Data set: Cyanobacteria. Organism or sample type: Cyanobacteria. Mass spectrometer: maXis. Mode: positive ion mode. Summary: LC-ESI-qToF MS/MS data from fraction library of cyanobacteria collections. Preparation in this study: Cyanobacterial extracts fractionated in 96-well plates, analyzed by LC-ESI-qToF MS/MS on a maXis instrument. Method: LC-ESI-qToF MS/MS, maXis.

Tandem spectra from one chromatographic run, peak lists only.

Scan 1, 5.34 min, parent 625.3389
123.044 100
152.035 74
286.131 72
295.164 72
302.172 87
322.101 69
329.221 67
347.168 70
397.235 69
436.892 74
503.055 69
545.108 72
605.449 74
623.289 74

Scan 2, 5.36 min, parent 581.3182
149.058 55
206.932 54
208.107 66
279.190 100
280.157 86
288.163 66
301.124 54
302.175 58
404.673 70
419.329 58
487.068 54
493.253 61
500.126 55
515.300 54

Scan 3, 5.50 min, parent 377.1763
133.073 66
180.078 77
207.142 68
232.086 82
241.213 100
257.043 71
267.122 68
278.931 68
291.192 71
292.041 75
297.837 74
323.034 71
325.184 66
331.073 74

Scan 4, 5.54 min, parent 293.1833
111.082 13
131.091 13
136.023 14
153.092 13
160.132 36
167.032 17
213.844 17
217.086 16
223.167 14
232.019 14
273.212 21
274.208 16
278.226 15
291.192 100

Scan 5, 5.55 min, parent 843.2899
223.093 58
281.099 90
299.106 49
367.134 100
395.168 67
471.179 69
484.197 52
539.206 50
557.218 75
567.238 89
568.248 55
643.154 54
672.940 50
739.307 63

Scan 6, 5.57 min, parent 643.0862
93.068 41
151.087 37
317.205 46
343.222 73
361.230 100
371.163 63
413.184 38
422.241 54
484.171 44
505.710 42
512.179 49
533.231 38
545.156 37
589.971 45

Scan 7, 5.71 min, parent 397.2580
197.117 29
231.005 26
254.181 42
269.176 27
283.189 47
295.187 97
297.203 26
309.171 27
317.197 39
323.215 100
357.134 40
379.280 39
395.274 30
395.400 43

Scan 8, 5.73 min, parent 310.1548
93.068 63
147.122 100
150.125 66
152.074 90
156.112 87
160.070 68
184.127 69
226.216 71
228.896 66
233.106 73
245.949 75
248.963 90
277.056 76
297.071 76

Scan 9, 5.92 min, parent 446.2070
122.054 61
177.094 61
191.120 73
211.213 77
288.139 68
317.017 66
317.198 86
367.136 100
371.181 58
389.691 60
392.115 70
417.460 61
419.169 60
444.538 62

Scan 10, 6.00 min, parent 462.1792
105.088 65
189.098 75
222.968 80
252.874 70
301.020 85
359.091 70
377.058 88
380.260 63
385.211 90
391.150 78
402.270 75
406.187 78
418.274 87
419.178 100

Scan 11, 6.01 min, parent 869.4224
446.241 100
447.246 31
448.241 27
449.242 7

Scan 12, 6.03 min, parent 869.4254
446.241 100
447.246 29
448.239 40
449.244 9
